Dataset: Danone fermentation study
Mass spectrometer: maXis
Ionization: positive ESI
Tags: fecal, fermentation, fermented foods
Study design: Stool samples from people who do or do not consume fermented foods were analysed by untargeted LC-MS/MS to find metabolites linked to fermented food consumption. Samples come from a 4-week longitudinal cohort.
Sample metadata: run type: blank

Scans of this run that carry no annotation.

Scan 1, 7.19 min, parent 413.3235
strong (>30%): 413.3232
medium (5-30%): 82.0239 101.0710 149.0588 153.1160 226.0781 272.8806 315.1898 330.9165 410.4670
weak (<5%): 240.2377 290.8726 331.9238 364.8319 373.0278 393.2145 411.1422 411.4622

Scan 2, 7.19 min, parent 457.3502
strong (>30%): 457.3499
medium (5-30%): 164.9222 246.1496 267.0910 274.1281 284.8816 337.1004 439.3569 442.7472 454.4612
weak (<5%): 212.0510 228.2287 338.0987 389.2733 397.3051 454.5238

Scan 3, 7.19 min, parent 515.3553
strong (>30%): 515.3574
medium (5-30%): 251.0454 337.1142 363.1698 419.2402 475.3008 513.5066
weak (<5%): 149.0551 173.0772 212.9434 227.1313 237.1051 249.1871 275.8762 307.0992 338.8759 340.2628 352.1709 416.8177 454.7908 503.2227

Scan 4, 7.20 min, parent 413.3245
strong (>30%): 413.3246
medium (5-30%): 149.0549 410.4942 411.4811
weak (<5%): 83.0835 123.1165 165.1614 203.0218 203.1047 209.0840 256.2617 266.8796 284.8861 303.2251 327.0827 346.8024 349.3289 351.1434 366.9110 377.9127 383.8364 392.7934 393.2945 396.4244 411.1254 411.2707 411.3690

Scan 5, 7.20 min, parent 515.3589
strong (>30%): 125.1318 175.0169 251.0462 257.2625 266.1868 296.8908 307.1103 363.1661 394.9468 419.2523 420.2550 459.2872 475.2933 476.2973 512.4903 513.2472
medium (5-30%): 154.9828 164.9254 192.1022 337.1010 477.3026 486.6956 497.3329 512.4131 513.3077

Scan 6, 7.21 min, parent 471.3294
strong (>30%): 251.0478 307.1082 363.1737 419.2384 468.4456 471.3273
medium (5-30%): 175.0259 217.9486 251.0129 274.9617 285.0347 286.9143 308.1114 363.1432 365.2018 368.3593 468.5425 469.0075 469.4604
weak (<5%): 252.0448 253.8195 328.3174 362.8405 364.1694 410.2663 416.6803 420.2344 422.8815

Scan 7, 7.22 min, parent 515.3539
strong (>30%): 515.3528
medium (5-30%): 149.0572 180.0833 211.0323 222.1133 250.0398 251.0168 251.0484 293.1373 307.1022 308.1166 363.1692 366.1347 422.4720 426.2083 475.2992 476.2870 513.2752 513.3572
weak (<5%): 311.2929 475.2538 493.1566 508.4408

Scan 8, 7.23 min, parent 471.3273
strong (>30%): 251.0465 307.1103 419.2368 471.3268
medium (5-30%): 175.0124 184.8870 233.0442 276.9041 291.2184 311.2960 337.1180 338.1099 363.1403 363.1736 409.4943 411.0416 423.3252 424.8148 425.3086 467.5135 468.4398 468.5732 469.2166 469.3171 469.5637
weak (<5%): 142.9468 225.9938 469.4339

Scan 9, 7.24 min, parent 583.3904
strong (>30%): 583.3936
medium (5-30%): 115.0732 117.0909 164.0730 164.9228 198.0497 222.8905 242.2810 242.9997 244.2293 255.2646 264.1435 264.8619 266.8718 279.0421 365.1365 366.0886 447.3292 485.0623 521.3153 534.9131 567.4072 580.3505 581.3394
weak (<5%): 177.1162 253.1507 283.2619 505.3251

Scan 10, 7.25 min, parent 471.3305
strong (>30%): 307.1091 363.1707 471.3305
medium (5-30%): 149.0576 233.0310 251.0465 312.9594 419.2362
weak (<5%): 147.1129 209.8752 210.1032 251.0034 258.1682 296.9434 307.0229 311.2913 335.1822 337.1721 363.1257 369.3590 374.8232 389.1072 419.1746 420.0742 426.2111 468.1942 468.4452 468.5366

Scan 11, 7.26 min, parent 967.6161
strong (>30%): 967.6175
medium (5-30%): 87.0396 88.0478 164.9299 184.0705 286.8449 464.2722 512.2881 683.4216 859.5642 864.5712 921.5908 922.6581 932.9901 947.0651 949.5724 963.6534
weak (<5%): 336.8361 338.1135 418.9889 632.8798 725.0028 747.1161 831.6387 909.8600 921.5462 928.0547 937.0025

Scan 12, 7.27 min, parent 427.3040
strong (>30%): 427.3014
medium (5-30%): 134.9631 138.1317 204.1738 311.3005 425.2826
weak (<5%): 117.0854 164.9291 245.0959 258.8378 262.8990 267.0756 284.8161 309.2719 312.8414 336.0018 348.3085 366.1334 406.7952 407.9611 424.4863 425.2062

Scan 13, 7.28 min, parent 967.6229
strong (>30%): 967.6168
medium (5-30%): 174.0962 257.0053 337.1090 365.1379 437.0890 568.7150 589.9540 921.6240 922.6166 963.6537
weak (<5%): 149.0565 184.0712 266.8676 345.1719 357.1892 371.2446 407.2063 416.8377 668.5168 705.4009 769.2603 819.5695 873.9969 901.1144 923.6324 964.6496 965.7178

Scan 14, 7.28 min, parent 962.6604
strong (>30%): 87.0438 244.8950 256.0335 337.1184 921.6223 962.6576
medium (5-30%): 129.1039 136.9225 159.0237 175.0767 203.1302 274.7943 278.0068 282.0908 300.0266 327.1537 365.1542 409.7570 461.2131 465.7169 498.2748 502.9994 519.2564 587.4166 606.8029 863.5649 906.4781 920.7917

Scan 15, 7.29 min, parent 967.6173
strong (>30%): 967.6157
medium (5-30%): 863.5891 921.6024 922.6064 963.6617
weak (<5%): 87.0429 226.0885 237.0274 240.7932 264.8709 284.8847 286.9982 311.0820 346.7872 429.0769 432.8252 435.2842 438.4999 469.0232 498.2786 502.9133 605.2623 652.2224 659.4236 793.8538 864.6050 869.0418 921.5457

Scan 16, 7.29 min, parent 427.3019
strong (>30%): 425.2849 427.2997
medium (5-30%): 158.1150 242.2577 324.3224 364.9325 411.2800 412.2639 417.2369 425.1866
weak (<5%): 158.9853 252.0989 262.1429 339.3222 383.1647 425.2363 425.3447

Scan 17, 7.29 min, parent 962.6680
strong (>30%): 87.0430 921.6304 962.6668
medium (5-30%): 142.9490 155.1423 156.9891 213.0584 231.1543 318.8119 338.1283 350.1639 353.0017 370.9604 377.2596 528.7505 558.8389 617.2001 628.7021 683.2914 713.6683 769.1945 864.5861 875.6050 879.5319 891.6335 922.5954 929.0426 959.9713

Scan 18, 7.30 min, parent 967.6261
strong (>30%): 967.6171
medium (5-30%): 87.0438 963.6515
weak (<5%): 88.0446 133.9242 145.0892 212.0583 222.8875 256.1382 262.8957 283.1548 303.0824 313.1920 337.1147 367.1765 370.9553 403.1054 452.7295 461.9789 529.3402 585.4055 603.4062 865.6073 880.9783 921.5886 922.4890 922.6193 965.6561

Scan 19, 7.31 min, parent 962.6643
strong (>30%): 87.0427 962.6630
medium (5-30%): 101.0616 128.9527 145.0045 184.0695 200.0592 244.8181 280.9032 332.8674 337.1050 337.2057 339.1884 351.0663 365.1284 384.8097 430.2031 519.2260 548.7200 555.1765 584.7164 659.1272 717.4753 764.6684 806.5303 875.8636 894.1719 921.6108

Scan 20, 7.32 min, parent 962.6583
strong (>30%): 87.0460 115.0733 148.0578 337.0988 921.6274 922.6248 962.6688
medium (5-30%): 149.0959 175.1347 241.1106 251.7985 261.1700 306.8842 337.2040 436.8503 536.5359 591.3188 600.3239 650.2477 757.4349 759.5286 879.1036 881.4534 885.0045 923.6150 960.4237

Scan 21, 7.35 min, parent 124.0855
strong (>30%): 124.0856
weak (<5%): 115.9655

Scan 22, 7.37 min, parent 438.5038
strong (>30%): 438.5014
medium (5-30%): 163.0744 181.1078 250.0108 313.9375 325.9394 337.1077 341.2119
weak (<5%): 141.0190 142.9283 215.1328 222.1094 233.9465 269.2243 270.3206 312.8504 436.3082 436.8827

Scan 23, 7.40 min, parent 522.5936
strong (>30%): 522.5949
medium (5-30%): 270.3170 460.8870 520.5699
weak (<5%): 101.0754 122.0927 137.0201 224.0158 235.9538 259.0978 280.9600 307.2274 424.1904 431.2838 458.1963 474.3453 477.0175 485.9323 519.4771

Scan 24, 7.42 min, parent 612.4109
strong (>30%): 612.4138
medium (5-30%): 81.0291 87.0416 117.0897 164.9263 215.1351 244.1675 255.2446 259.1169 267.1561 270.3185 273.1805 275.0861 291.2175 298.9886 302.7121 337.1111 486.9783 500.0601 505.3289 522.6625 570.9621 576.8520 591.5756 597.3267 601.4284 608.3996 610.5277

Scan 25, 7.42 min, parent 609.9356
strong (>30%): 81.0311 117.0973 175.1042 175.1299 234.1859 236.0177 247.1697 258.8360 264.9089 283.2838 302.7092 312.2542 316.0442 331.2072 337.0934 389.2625 410.8671 487.3255 505.2622 506.6540 564.5464 567.3040 595.3729 601.4077 601.9288 607.3913 609.9371
medium (5-30%): 338.1007

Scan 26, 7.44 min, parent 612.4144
strong (>30%): 612.4139
medium (5-30%): 81.0296 164.9268 175.1297 231.9542 244.1668 273.1881 337.1034 465.9536 476.3400 601.4185 610.4290
weak (<5%): 97.0585 103.0748 118.0939 204.1193 308.3162 311.2940 395.1314 428.2271 447.3050 595.3186 602.9313 605.9997 609.2936 609.9479 610.5491

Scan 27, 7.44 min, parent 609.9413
strong (>30%): 115.0881 142.9438 195.9296 215.1423 223.0914 256.2340 266.8723 295.1450 295.8924 298.1054 298.3450 384.9159 418.7680 426.8323 445.2681 447.2920 463.0247 484.9662 495.3086 504.7274 509.9335 589.3881 601.4262 601.9149 603.4079 607.3517 607.8760 608.0337

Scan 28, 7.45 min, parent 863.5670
strong (>30%): 863.5728
medium (5-30%): 149.0084 157.1277 158.9880 239.2354 262.9106 309.2544 322.3183 339.2029 382.8210 398.3953 447.0611 457.0551 494.7151 533.3365 537.3604 547.1017 550.3559 566.5568 662.4086 759.5260 817.5632 818.5632 819.5712 860.6303 860.6788 861.2432 861.9430

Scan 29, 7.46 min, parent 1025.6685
strong (>30%): 1025.6576
medium (5-30%): 87.0382 160.9802 175.1340 281.9637 295.1314 298.9252 327.0331 332.1178 357.1806 365.1278 404.7890 500.0702 593.3333 613.4338 726.6546 826.2692 923.6136 979.6359 979.6669 985.4275 1021.6998 1022.6905
weak (<5%): 126.0318 611.0027 624.2000 781.2560 810.9064

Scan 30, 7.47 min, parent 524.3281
strong (>30%): 522.5960 524.3248
medium (5-30%): 87.0430
weak (<5%): 164.9290 206.9027 222.8792 266.7194 270.3116 273.1676 274.9565 306.8675 306.9540 337.0915 357.1893 372.8941 428.7592 433.2799 436.9091 468.5435 472.2971 487.3346 507.4209 519.5391 521.5827 521.8442 522.3459 522.3882 522.5189

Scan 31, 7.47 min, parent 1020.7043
strong (>30%): 87.0436 203.1261 979.6633 1020.7033
medium (5-30%): 88.0263 117.0923 146.9869 184.0376 204.1368 264.8551 337.1051 345.1410 392.8473 468.7762 475.1922 552.6367 553.2055 588.6771 605.0510 631.0292 644.2837 670.5662 691.3997 705.0682 755.2213 896.0486 897.9772 933.6489

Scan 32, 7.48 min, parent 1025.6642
strong (>30%): 1025.6534
medium (5-30%): 979.6337 979.6667 980.6635
weak (<5%): 87.0438 164.9285 226.0881 266.1535 285.0414 292.2958 339.1039 351.1027 386.7590 407.2895 424.9961 445.2264 556.7590 737.4986 770.1051 909.6066 921.6176 965.0735 981.6583 998.3852 1021.7033 1021.7361 1022.7076 1023.7096

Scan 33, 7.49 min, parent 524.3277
strong (>30%): 522.5963
medium (5-30%): 258.1655 385.3355 521.5746 522.3432 524.3218
weak (<5%): 82.9431 87.0438 157.1420 157.8893 172.9736 200.1225 203.1250 226.1201 270.3177 287.6831 370.9004 417.1623 424.7808 429.2973 435.2389 479.3864 492.8395 501.3316 503.3214 521.3177 522.6989

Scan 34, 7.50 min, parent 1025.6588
strong (>30%): 1025.6664
medium (5-30%): 979.6583 980.6522 1021.7126
weak (<5%): 87.0428 157.1159 168.0624 202.9022 258.1100 296.8819 331.0167 334.0605 337.1042 339.2590 370.8864 417.0775 436.7600 450.3594 462.7473 641.4594 650.9493 695.1138 891.5733 936.6544 987.6266 1005.0715 1022.7263 1023.7097

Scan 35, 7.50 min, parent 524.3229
strong (>30%): 522.5972 524.3265
medium (5-30%): 257.2440 316.2139
weak (<5%): 81.0291 85.1000 87.0421 117.0905 124.0854 209.2258 261.1843 263.1263 264.8559 271.2597 282.2891 316.7283 337.1016 376.3863 413.2366 448.3008 460.8178 462.7454 496.2857 501.8319 521.5211 521.8426 522.5045 522.7879

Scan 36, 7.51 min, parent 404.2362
strong (>30%): 119.0866 404.2392
medium (5-30%): 271.1364 314.8584 339.3040 385.3124
weak (<5%): 92.9475 115.9360 124.1233 124.9336 144.1056 163.0689 164.9250 195.1232 210.1572 252.8520 274.2349 283.2725 326.9567 341.9096 388.2192

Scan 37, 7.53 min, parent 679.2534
strong (>30%): 337.1038 365.1364
medium (5-30%): 338.1092 366.1379 367.1432 677.4159
weak (<5%): 339.1070

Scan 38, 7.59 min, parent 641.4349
strong (>30%): 641.4315
medium (5-30%): 108.0844 117.0924 133.0830 135.0022 164.9143 172.0150 195.1765 244.1635 262.9026 298.3460 313.1821 337.1133 350.7570 364.1841 365.1306 382.7725 476.7002 505.3267 516.8602 524.7418 579.9691 597.4642 614.4280 622.6966 624.5168 638.9600 639.5609

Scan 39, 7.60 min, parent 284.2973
strong (>30%): 284.2952
medium (5-30%): 85.1003 111.0806 191.1853 216.2382 247.1122
weak (<5%): 111.1149 113.0620 139.0745 186.0919 186.9103 201.0079 261.8819 267.2710

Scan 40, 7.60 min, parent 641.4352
strong (>30%): 641.4429
medium (5-30%): 101.0684 117.0586 117.0870 121.0140 172.0518 175.1306 176.1396 215.1406 216.9812 244.1661 273.1827 280.8958 284.2679 323.2453 325.1930 365.1385 447.2870 535.8685 541.4319 561.3754 571.2682 603.2018 619.4178 630.9316 632.3892 638.9496 639.5768

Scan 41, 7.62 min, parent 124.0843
strong (>30%): 123.0923 124.0857
medium (5-30%): 123.0733 124.0368

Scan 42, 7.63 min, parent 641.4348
strong (>30%): 641.4377
medium (5-30%): 117.0829 149.0664 175.1345 186.1201 215.1371 331.2168 337.1137 638.9680
weak (<5%): 81.0284 157.1053 177.1210 233.1811 243.1015 262.9106 267.1758 284.2551 303.2069 311.2963 329.2815 353.0851 601.1915 612.4077 622.3573 630.8987 638.4438 639.4540 639.9318

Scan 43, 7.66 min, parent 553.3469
strong (>30%): 550.6146 550.6343 553.3497
medium (5-30%): 87.0425 101.0914 225.0347 229.1393 229.8786 286.0169 296.1849 338.1017 339.1052 371.1014 432.9543 476.1573 530.2816 530.8467 550.4431 550.5676 550.8688 551.6313
weak (<5%): 81.0286 88.0434 203.1766 298.3456 329.9443 534.6869 551.7436

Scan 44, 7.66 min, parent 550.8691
strong (>30%): 87.0423 88.0454 115.9627 134.1223 177.1265 229.1449 330.0384 337.1133 433.7307 530.3411 530.8580 550.8733
medium (5-30%): 198.0851 205.0266 225.0387 234.1702 267.9984 279.1828 295.0649 339.7661 355.0674 357.1811 365.1211 384.9059 508.1084

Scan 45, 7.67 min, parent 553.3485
strong (>30%): 550.6288 551.6321 553.3469
medium (5-30%): 81.0249 87.0418 200.1171 226.2180 227.0869 229.1459 256.9918 267.0024 276.8956 337.1101 352.9307 407.0685 462.9735 507.2643 530.3414 531.3506 536.9977 539.4988 545.5395 550.3828 550.8535 551.2954 551.3607 551.5620 551.8376

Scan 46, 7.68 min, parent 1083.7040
strong (>30%): 1083.7026
medium (5-30%): 87.0381 337.1072 1037.7101 1079.7388 1080.7476 1080.8119 1081.7515
weak (<5%): 122.0248 164.9342 198.9147 203.0121 238.0960 254.8746 260.0308 428.9911 475.2784 578.7117 733.9573 827.4297 845.7011 979.6682 996.6500 999.6697 1068.4924 1076.2015 1080.4601 1082.0208

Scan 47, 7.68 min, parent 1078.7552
strong (>30%): 87.0417 203.1270 1078.7609
medium (5-30%): 117.0886 173.0077 195.1042 300.8644 334.2404 337.0991 338.1085 365.1384 404.8406 414.8348 419.1667 483.4104 728.7559 734.6559 748.1547 878.8136 908.4278 953.0271 1037.6948 1038.7452 1048.2328 1059.8212 1074.3151 1076.7635 1077.2239

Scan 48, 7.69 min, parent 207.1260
strong (>30%): 165.1144 207.1235
medium (5-30%): 83.0592 124.0837 148.0868 166.0999
weak (<5%): 84.0613 125.0660 148.0595 149.0726 149.0898 150.0609 167.0823

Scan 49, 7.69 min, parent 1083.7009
strong (>30%): 1083.6947
medium (5-30%): 87.0348 125.0389 133.1009 176.1336 241.0300 273.2403 299.1346 308.0375 313.2744 337.1013 366.1459 412.1595 415.2452 435.2592 543.3949 674.5475 692.6367 693.0595 694.1871 721.8226 749.2180 766.4659 974.1269 1037.7241 1038.6995 1039.7047 1059.2572

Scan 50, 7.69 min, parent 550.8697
strong (>30%): 87.0410 200.1220 229.1436 298.3423 356.0675 392.7637 457.2895 530.8457
medium (5-30%): 81.0296 97.0616 120.0596 142.9496 149.0525 155.1074 181.1189 199.0814 287.1854 313.3215 337.1094 358.9859 359.1966 393.2865 417.2399 523.1815 527.6370 531.3396 531.7656 549.3408

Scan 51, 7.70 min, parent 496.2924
strong (>30%): 494.5663
medium (5-30%): 496.2941
weak (<5%): 177.1103 184.1055 315.9681 395.2545 494.2201 494.3934
